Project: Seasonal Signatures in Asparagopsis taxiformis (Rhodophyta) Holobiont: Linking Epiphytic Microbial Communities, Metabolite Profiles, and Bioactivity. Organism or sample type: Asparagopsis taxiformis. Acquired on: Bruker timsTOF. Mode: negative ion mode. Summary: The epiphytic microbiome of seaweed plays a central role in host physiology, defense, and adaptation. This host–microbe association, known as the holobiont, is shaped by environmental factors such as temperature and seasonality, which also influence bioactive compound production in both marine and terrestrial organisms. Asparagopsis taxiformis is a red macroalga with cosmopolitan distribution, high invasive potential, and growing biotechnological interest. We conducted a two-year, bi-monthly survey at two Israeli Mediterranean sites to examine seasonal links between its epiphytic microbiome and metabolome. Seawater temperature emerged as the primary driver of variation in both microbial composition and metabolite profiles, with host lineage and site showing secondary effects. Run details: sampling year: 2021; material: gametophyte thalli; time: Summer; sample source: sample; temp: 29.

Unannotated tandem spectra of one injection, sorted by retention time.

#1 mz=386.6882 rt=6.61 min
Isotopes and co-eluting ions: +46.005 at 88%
mz,intensity
176.9732,999

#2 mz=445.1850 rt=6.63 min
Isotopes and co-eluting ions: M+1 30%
mz,intensity
138.9366,726
158.8446,999

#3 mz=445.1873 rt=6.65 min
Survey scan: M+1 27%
mz,intensity
341.2440,999

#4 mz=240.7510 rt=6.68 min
mz,intensity
161.8338,999
165.1270,950

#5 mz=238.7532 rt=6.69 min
mz,intensity
221.0666,675
238.7518,999

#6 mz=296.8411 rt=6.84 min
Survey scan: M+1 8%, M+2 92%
mz,intensity
126.9044,999
296.8441,175

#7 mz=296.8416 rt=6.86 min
mz,intensity
126.9051,999
296.8423,333

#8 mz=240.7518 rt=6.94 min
mz,intensity
241.2165,999

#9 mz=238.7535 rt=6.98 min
mz,intensity
219.8595,745
221.0665,999
238.7498,745

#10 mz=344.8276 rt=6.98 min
mz,intensity
126.9048,999
301.0511,195
344.8255,434

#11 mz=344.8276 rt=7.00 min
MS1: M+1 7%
mz,intensity
126.9047,999
344.8319,271

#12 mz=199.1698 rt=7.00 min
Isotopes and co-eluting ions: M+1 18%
mz,intensity
199.1714,999

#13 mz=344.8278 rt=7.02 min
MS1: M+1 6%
mz,intensity
126.9046,999
344.8269,261

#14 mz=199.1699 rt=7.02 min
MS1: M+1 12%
mz,intensity
199.1684,999

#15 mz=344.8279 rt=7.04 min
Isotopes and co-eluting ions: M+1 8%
mz,intensity
115.9354,45
126.9047,999
344.8259,417

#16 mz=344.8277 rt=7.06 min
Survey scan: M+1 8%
mz,intensity
126.9049,999
344.8278,497

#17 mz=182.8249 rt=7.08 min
mz,intensity
182.8232,999

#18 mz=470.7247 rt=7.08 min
mz,intensity
126.9046,749
470.7248,999

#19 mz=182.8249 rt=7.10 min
mz,intensity
182.8213,999

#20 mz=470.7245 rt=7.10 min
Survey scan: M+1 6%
mz,intensity
126.9051,541
470.7267,999

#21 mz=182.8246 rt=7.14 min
mz,intensity
112.9879,999

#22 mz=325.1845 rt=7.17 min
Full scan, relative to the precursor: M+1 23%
mz,intensity
325.1849,999

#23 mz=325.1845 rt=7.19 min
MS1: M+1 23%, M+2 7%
mz,intensity
325.1848,999

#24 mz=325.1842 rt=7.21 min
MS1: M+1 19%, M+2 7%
mz,intensity
324.4464,126
325.1854,999

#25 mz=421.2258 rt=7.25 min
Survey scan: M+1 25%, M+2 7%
mz,intensity
126.9051,518
421.2300,999

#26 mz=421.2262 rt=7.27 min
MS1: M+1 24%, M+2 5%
mz,intensity
401.2173,381
421.2316,999

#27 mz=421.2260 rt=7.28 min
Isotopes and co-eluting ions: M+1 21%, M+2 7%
mz,intensity
126.9041,255
421.2252,999

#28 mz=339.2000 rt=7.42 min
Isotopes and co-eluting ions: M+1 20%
mz,intensity
339.1994,999

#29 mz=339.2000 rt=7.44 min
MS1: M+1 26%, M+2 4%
mz,intensity
339.1995,999
339.2250,70

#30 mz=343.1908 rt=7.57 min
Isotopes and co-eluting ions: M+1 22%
mz,intensity
126.9045,96
343.1910,999

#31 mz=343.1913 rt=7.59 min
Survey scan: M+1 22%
mz,intensity
343.1909,999

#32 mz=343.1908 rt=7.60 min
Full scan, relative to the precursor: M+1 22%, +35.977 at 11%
mz,intensity
343.1926,999

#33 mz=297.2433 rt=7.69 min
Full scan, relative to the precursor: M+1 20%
mz,intensity
221.0648,895
297.2455,999

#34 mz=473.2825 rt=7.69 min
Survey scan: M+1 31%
mz,intensity
126.9048,150
473.2837,999

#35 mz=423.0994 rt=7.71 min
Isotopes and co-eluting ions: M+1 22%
mz,intensity
326.1562,550
327.1563,579
341.1729,999

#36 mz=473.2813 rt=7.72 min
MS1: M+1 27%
mz,intensity
126.9048,312
473.2815,999

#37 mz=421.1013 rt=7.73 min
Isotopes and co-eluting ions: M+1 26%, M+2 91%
mz,intensity
326.1523,593
341.1760,999
342.1778,335

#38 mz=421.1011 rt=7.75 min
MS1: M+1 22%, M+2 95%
mz,intensity
126.9023,355
178.9292,345
225.2191,411
326.1481,999
341.1751,663

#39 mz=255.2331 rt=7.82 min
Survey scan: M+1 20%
mz,intensity
255.2335,999

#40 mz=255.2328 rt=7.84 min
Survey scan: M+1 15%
mz,intensity
255.2309,999
